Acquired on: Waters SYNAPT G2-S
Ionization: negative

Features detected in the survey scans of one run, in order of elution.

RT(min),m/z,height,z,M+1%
4.83,159.0664,6.6e2,-,-
4.83,473.0964,4.3e2,-,-
4.83,241.0698,4.2e2,-,-
4.83,74.0248,2.9e2,-,-
4.83,523.0821,2.9e2,-,-
4.83,324.8635,2.5e2,-,-
4.83,958.0625,2.0e2,-,-
4.85,991.2043,5.6e2,-,-
4.85,238.9311,2.6e2,-,-
4.85,159.8938,1.9e2,-,-
4.85,342.0979,4.9e2,-,-
4.85,509.0124,2.9e2,-,-
4.85,888.8839,2.4e2,-,-
4.85,878.3959,2.0e2,-,-
4.85,868.0852,1.5e2,-,-
4.85,993.1993,1.3e2,-,-
4.86,142.0510,7.2e2,-,-
4.86,129.0556,6.0e2,-,-
4.86,144.9595,3.6e2,-,-
4.86,197.0432,3.0e2,-,-
4.86,145.0657,2.9e2,-,-
4.86,265.0814,2.3e2,-,-
4.86,256.9537,2.2e2,-,-
4.86,279.0446,2.2e2,-,-
4.86,189.0763,2.2e2,-,-
4.86,134.9872,1.8e2,-,-
4.86,459.2216,1.5e2,-,-
4.86,251.0992,4.9e2,-,-
4.86,289.9785,3.6e2,-,-
4.86,78.9595,3.5e2,-,-
4.86,152.9046,3.3e2,-,-
4.86,912.0726,2.7e2,-,-
4.87,829.1142,6.8e2,-,-
4.87,877.8918,5.1e2,-,-
4.87,222.0766,4.2e2,-,-
4.87,492.1227,3.4e2,-,-
4.87,252.9789,3.1e2,-,-
4.87,320.0096,2.8e2,-,-
4.87,572.3045,2.7e2,-,-
4.87,886.0687,2.4e2,-,-
4.87,304.9132,1.9e2,-,-
4.87,549.1501,1.9e2,-,-
4.87,660.3430,1.7e2,-,-
4.87,328.9035,1.3e2,-,-
4.87,371.1257,6.8e2,-,-
4.87,408.8213,4.1e2,-,-
4.87,330.5735,3.8e2,-,-
4.87,414.0955,2.7e2,-,-
4.87,339.1505,2.5e2,-,-
4.87,837.0625,2.3e2,-,-
4.87,620.3122,2.1e2,-,-
4.87,270.0947,4.4e2,-,-
4.87,496.1046,4.3e2,-,-
4.87,506.5933,4.1e2,-,-
4.87,319.0949,3.0e2,-,-
4.87,867.4028,2.9e2,-,-
4.87,368.8904,2.0e2,-,-
4.87,1064.0092,1.6e2,-,-
4.90,606.0708,3.0e2,-,-
4.90,156.8951,1.8e2,-,-
4.90,523.0837,3.0e2,-,-
4.90,514.1022,2.8e2,-,-
4.90,426.9216,1.9e2,-,-
4.91,164.9277,3.8e2,-,-
4.91,418.0065,2.9e2,-,-
4.91,471.1464,2.2e2,-,-
4.91,396.8910,1.9e2,-,-
4.91,422.8392,1.6e2,-,-
4.91,226.0694,6.4e2,-,-
4.91,273.0860,5.7e2,-,-
4.91,624.3225,5.0e2,2,117
4.91,309.1455,4.4e2,-,-
4.91,589.2859,4.0e2,-,-
4.91,270.0780,2.6e2,-,-
4.91,182.9544,2.4e2,-,-
4.91,180.9004,1.7e2,-,-
4.91,195.9052,1.7e2,-,-
4.92,605.2778,6.6e2,1,42
4.92,295.1264,5.6e2,-,-
4.92,239.9022,3.7e2,-,-
4.92,462.8781,2.8e2,-,-
4.92,787.1633,2.8e2,-,-
4.92,559.2704,2.3e2,-,-
4.92,195.9136,1.7e2,-,-
4.94,485.0729,2.0e2,-,-
4.94,279.1005,1.6e2,-,-
4.94,392.8495,1.5e2,-,-
4.94,206.9721,3.1e2,-,-
4.94,633.1211,2.2e2,-,-
4.94,306.0771,2.1e2,-,-
4.94,192.9101,1.9e2,-,-
4.95,320.8853,4.5e2,-,-
4.95,335.1339,4.4e2,-,-
4.95,808.1356,4.1e2,-,-
4.95,324.9238,2.7e2,-,-
4.95,184.8763,6.1e2,-,-
4.95,310.9295,4.8e2,-,-
4.95,549.2833,3.7e2,-,-
4.95,547.2521,3.7e2,-,-
4.95,289.8848,3.3e2,-,-
4.95,237.0849,2.4e2,-,-
4.95,837.0598,1.6e2,-,-
4.96,134.8654,4.2e2,-,-
4.96,272.8819,4.2e2,-,-
4.96,964.0827,3.6e2,-,-
4.96,172.9574,2.8e2,-,-
4.96,328.9022,2.7e2,-,-
4.96,196.9023,2.6e2,-,-
4.96,628.3774,1.9e2,-,-
4.96,168.9887,1.9e2,-,-
4.96,446.9039,1.6e2,-,-
4.96,360.9717,1.5e2,-,-
4.96,553.0574,1.4e2,-,-
4.96,96.9606,1.3e2,-,-
4.97,116.9285,5.7e2,-,-
4.97,843.4917,4.3e2,-,-
4.97,372.1062,3.3e2,-,-
4.97,848.4403,2.7e2,2,142
4.97,142.0873,2.5e2,-,-
4.97,330.5746,2.1e2,-,-
4.97,588.8971,2.1e2,-,-
4.97,478.0801,2.0e2,-,-
4.97,545.0656,1.9e2,-,-
4.97,395.2075,3.0e2,-,-
4.97,244.8877,2.0e2,-,-
5.00,238.9311,3.9e2,-,-
5.00,246.0979,3.2e2,-,-
5.00,716.0699,2.4e2,-,-
5.00,332.8681,2.3e2,-,-
5.01,144.0448,4.0e2,-,-
5.01,268.0800,3.7e2,-,-
5.01,129.0555,2.4e2,-,-
5.01,262.8562,2.0e2,-,-
5.01,197.0433,2.0e2,-,-
5.01,93.0344,1.8e2,-,-
5.01,294.8282,1.5e2,-,-
5.02,399.2347,6.7e2,-,-
5.02,688.1068,4.0e2,-,-
5.02,398.1827,2.8e2,-,-
5.02,292.0238,2.5e2,-,-
5.02,126.0018,2.3e2,-,-
5.03,201.0375,4.0e2,-,-
5.03,175.0879,3.6e2,-,-
5.03,188.9488,3.2e2,-,-
5.03,292.9859,2.5e2,-,-
5.04,565.0444,3.5e2,-,-
5.04,517.0083,3.3e2,-,-
5.04,226.0717,2.2e2,-,-
5.04,279.1010,2.2e2,-,-
5.05,130.0875,6.9e2,-,-
5.05,223.1083,6.0e2,-,-
5.05,343.0815,5.9e2,-,-
5.05,485.0727,5.0e2,-,-
5.05,449.0244,4.6e2,-,-
5.05,553.0618,4.2e2,-,-
5.05,339.0697,3.4e2,-,-
5.05,563.2275,3.0e2,-,-
5.05,215.1399,2.6e2,-,-
5.05,136.8633,2.1e2,-,-
5.05,549.1471,2.1e2,-,-
5.05,269.0663,2.1e2,-,-
5.07,659.2794,2.6e2,-,-
5.07,684.2229,2.1e2,-,-
5.07,160.8922,1.7e2,-,-
5.07,376.8828,1.3e2,-,-
5.07,297.0853,3.9e2,-,-
5.07,408.8216,3.7e2,-,-
5.07,175.9590,2.4e2,-,-
5.07,197.1294,2.3e2,-,-
5.07,102.9721,2.2e2,-,-
5.07,528.0514,5.9e2,-,-
5.07,621.0460,3.9e2,-,-
5.07,565.2655,3.3e2,-,-
5.07,162.8932,3.2e2,-,-
5.07,300.9015,2.9e2,-,-
5.07,558.7451,2.8e2,-,-
5.07,244.8854,2.5e2,-,-
5.07,158.9780,2.1e2,-,-
5.08,398.8669,6.0e2,-,-
5.08,662.2414,5.5e2,1,41
5.08,397.2221,5.2e2,-,-
5.08,359.1231,3.8e2,-,-
5.08,228.8919,3.4e2,-,-
5.08,717.1558,2.8e2,-,-
5.08,706.1227,2.6e2,-,-
5.08,248.9083,2.4e2,-,-
5.08,195.9085,2.4e2,-,-
5.08,1013.1851,2.1e2,-,-
5.08,151.9239,2.1e2,-,-
5.08,659.7824,1.8e2,-,-
5.08,273.0623,3.9e2,-,-
5.08,124.0074,3.2e2,-,-
5.09,558.3047,4.2e2,-,-
5.09,355.1988,3.8e2,-,-
5.09,496.1017,3.6e2,-,-
5.09,547.1328,3.4e2,-,-
5.09,237.9788,3.2e2,-,-
5.09,694.3459,2.4e2,-,-
5.09,186.8742,2.2e2,-,-
5.09,598.8534,2.2e2,-,-
5.09,330.5738,1.7e2,-,-
5.09,456.1015,4.9e2,-,-
5.09,178.9783,3.3e2,-,-
5.09,186.9293,3.3e2,-,-
5.09,184.9499,3.1e2,-,-
5.09,255.2327,2.3e2,-,-
5.09,192.9286,1.7e2,-,-
5.10,808.1370,3.2e2,-,-
5.10,502.2334,1.6e2,-,-
5.11,420.1861,4.7e2,-,-
5.11,446.9035,3.5e2,-,-
5.11,145.9308,2.6e2,-,-
5.12,261.1253,3.7e2,-,-
5.12,262.8573,1.8e2,-,-
5.12,688.1068,6.6e2,-,-
5.12,807.1322,6.5e2,-,-
5.12,310.9302,6.0e2,-,-
5.12,232.9241,2.3e2,-,-
5.12,739.3309,2.1e2,-,-
5.12,685.1371,2.1e2,-,-
5.12,991.2080,1.9e2,-,-
5.12,324.8615,1.7e2,-,-
5.13,206.9729,3.1e2,-,-
5.13,633.1250,1.6e2,-,-
5.13,324.0203,3.5e2,-,-
5.13,154.9476,3.1e2,-,-
5.13,462.8768,2.7e2,-,-
5.13,381.1044,1.8e2,-,-
5.13,324.0246,3.0e2,-,-
5.13,294.8295,2.7e2,-,-
5.13,160.8934,2.6e2,-,-
5.13,590.3016,2.4e2,-,-
5.13,132.9052,1.4e2,-,-
5.14,684.1374,5.6e2,-,-
5.14,406.1271,4.2e2,-,-
5.14,462.0698,3.2e2,-,-
5.14,514.8907,2.7e2,-,-
5.14,208.0617,2.3e2,-,-
5.14,397.0096,2.2e2,-,-
5.14,168.9899,2.0e2,-,-
5.14,136.8625,1.3e2,-,-
5.15,135.0506,4.3e2,-,-
5.15,779.4489,2.2e2,-,-
5.15,686.1352,1.6e2,-,-
5.16,520.9076,3.8e2,-,-
5.16,238.9318,2.9e2,-,-
5.16,96.9697,2.8e2,-,-
5.16,392.0530,2.3e2,-,-
5.16,128.0351,2.1e2,-,-
5.16,558.2153,2.0e2,-,-
5.16,613.3681,4.8e2,-,-
5.16,466.8535,4.3e2,-,-
5.16,306.0759,3.9e2,-,-
5.16,606.0721,3.1e2,-,-
5.16,269.0671,3.1e2,-,-
5.16,381.1097,2.7e2,-,-
5.16,240.0853,2.2e2,-,-
5.16,96.9598,1.6e2,-,-
5.16,322.9126,3.9e2,-,-
5.16,332.8693,3.7e2,-,-
5.16,349.0906,3.4e2,-,-
5.16,237.0856,3.2e2,-,-
5.16,332.0580,2.6e2,-,-
5.16,544.0472,2.0e2,-,-
5.17,267.0714,3.9e2,-,-
5.17,828.0995,3.1e2,-,-
5.17,184.9504,2.6e2,-,-
5.17,392.5782,2.2e2,-,-
5.17,254.9253,7.2e2,-,-
5.17,778.4465,4.8e2,-,-
5.17,196.9212,3.6e2,-,-
5.17,145.0659,3.3e2,-,-
5.17,151.9244,2.4e2,-,-
5.17,472.8337,2.2e2,-,-
5.17,324.9245,1.8e2,-,-
5.17,387.0228,3.6e2,-,-
5.17,164.9277,3.2e2,-,-
5.17,145.9301,3.0e2,-,-
5.17,169.0982,2.8e2,-,-
5.17,248.9067,1.6e2,-,-
5.17,180.9002,1.4e2,-,-
5.18,337.1486,3.6e2,-,-
5.19,484.1578,2.4e2,-,-
5.19,175.9594,1.8e2,-,-
5.19,843.2844,1.1e2,-,-
5.19,237.9792,4.5e2,-,-
5.20,169.9915,4.8e2,-,-
5.20,107.0369,3.5e2,-,-
5.20,126.0021,3.4e2,-,-
5.20,1060.4428,2.7e2,-,-
5.20,201.0354,2.3e2,-,-
5.20,154.9462,2.1e2,-,-
5.20,496.0993,1.5e2,-,-
5.23,303.1457,7.0e2,-,-
5.23,331.0266,4.7e2,-,-
5.23,468.1240,4.5e2,-,-
5.23,249.0969,2.3e2,-,-
5.23,633.1220,1.9e2,-,-
5.25,339.1527,6.7e2,-,-
5.25,288.0396,6.2e2,-,-
5.25,513.3377,6.1e2,-,-
5.25,258.0063,4.6e2,-,-
5.25,719.2989,3.5e2,-,-
5.25,335.1338,2.9e2,-,-
5.25,256.9551,1.8e2,-,-
5.27,672.1597,6.5e2,-,-
5.27,214.0173,4.4e2,-,-
5.27,341.0663,4.3e2,-,-
5.27,294.0571,2.8e2,-,-
5.27,188.0388,5.5e2,-,-
5.27,325.1284,3.8e2,-,-
5.27,732.2837,2.8e2,-,-
5.27,874.1110,2.7e2,-,-
5.27,206.9719,2.5e2,-,-
5.27,644.2692,2.4e2,-,-
5.27,863.4155,2.4e2,-,-
5.27,226.8765,1.9e2,-,-
5.29,718.7994,3.8e2,-,-
5.29,851.9302,2.9e2,-,-
5.29,459.2271,1.8e2,-,-
5.29,230.8836,1.4e2,-,-
5.29,534.8402,3.9e2,-,-
5.29,134.9880,2.1e2,-,-
5.31,168.9888,2.4e2,-,-
5.31,422.8394,1.2e2,-,-
5.31,74.0248,6.5e2,-,-
5.31,722.3787,3.4e2,-,-
5.31,396.8899,3.4e2,-,-
5.31,728.3395,3.1e2,-,-
5.31,368.8899,2.6e2,-,-
5.31,430.0296,2.5e2,-,-
5.31,498.0178,2.0e2,-,-
5.31,148.9202,1.7e2,-,-
5.31,602.8268,1.7e2,-,-
5.32,267.0726,4.2e2,-,-
5.32,330.0317,3.3e2,-,-
5.32,436.1342,2.6e2,-,-
5.32,773.2798,2.2e2,-,-
5.32,852.4344,2.4e2,-,-
5.32,102.9711,1.7e2,-,-
5.32,202.0534,1.6e2,-,-
5.32,442.2762,4.8e2,-,-
5.32,455.0931,3.8e2,-,-
5.32,533.2535,3.2e2,-,-
5.32,349.0879,2.3e2,-,-
5.33,727.3347,6.2e2,-,-
5.33,159.0859,3.2e2,-,-
5.33,829.3392,2.9e2,-,-
5.33,393.9801,2.2e2,-,-
5.33,260.1030,2.2e2,-,-
5.33,144.9590,2.0e2,-,-
5.33,365.8880,1.8e2,-,-
5.33,851.3287,1.7e2,-,-
5.33,270.0946,7.6e2,-,-
5.33,330.5742,2.5e2,-,-
5.33,294.0579,2.4e2,-,-
5.33,151.9238,1.9e2,-,-
5.33,324.8624,1.8e2,-,-
5.33,659.2692,2.9e2,-,-
5.33,186.9258,2.0e2,-,-
5.33,240.8711,1.9e2,-,-
5.33,330.0598,1.8e2,-,-
5.33,228.9600,1.7e2,-,-
5.35,486.1737,4.8e2,-,-
5.35,356.0255,3.7e2,-,-
5.35,497.1521,2.2e2,-,-
5.35,160.8917,3.2e2,-,-
5.35,288.0524,3.2e2,-,-
5.35,328.9022,3.2e2,-,-
5.35,520.9074,3.1e2,-,-
5.35,99.9259,1.8e2,-,-
5.36,407.9875,2.9e2,-,-
5.36,204.0274,6.9e2,-,-
5.36,664.8451,3.8e2,-,-
5.36,572.3033,3.3e2,-,-
5.36,244.1089,2.8e2,-,-
5.36,317.1222,2.3e2,-,-
5.36,330.2020,2.2e2,-,-
5.36,391.5687,2.0e2,-,-
5.36,281.9670,1.3e2,-,-
5.37,340.0007,4.2e2,-,-
5.37,297.9811,3.2e2,-,-
5.37,265.9979,2.7e2,-,-
5.37,288.0498,2.7e2,-,-
5.37,197.0459,2.2e2,-,-
5.38,358.8735,3.4e2,-,-
5.38,387.1382,3.0e2,-,-
5.38,134.0468,2.3e2,-,-
5.38,401.9733,1.3e2,-,-
5.39,359.1230,5.9e2,-,-
5.39,761.4302,1.6e2,-,-
5.39,655.1057,1.6e2,-,-
5.39,335.0500,6.2e2,-,-
5.39,432.9749,2.7e2,-,-
5.39,221.0672,2.6e2,-,-
5.39,195.9064,2.0e2,-,-
5.39,164.8951,1.5e2,-,-
5.39,445.0609,1.4e2,-,-
5.40,444.2434,4.2e2,-,-
5.40,186.9376,4.1e2,-,-
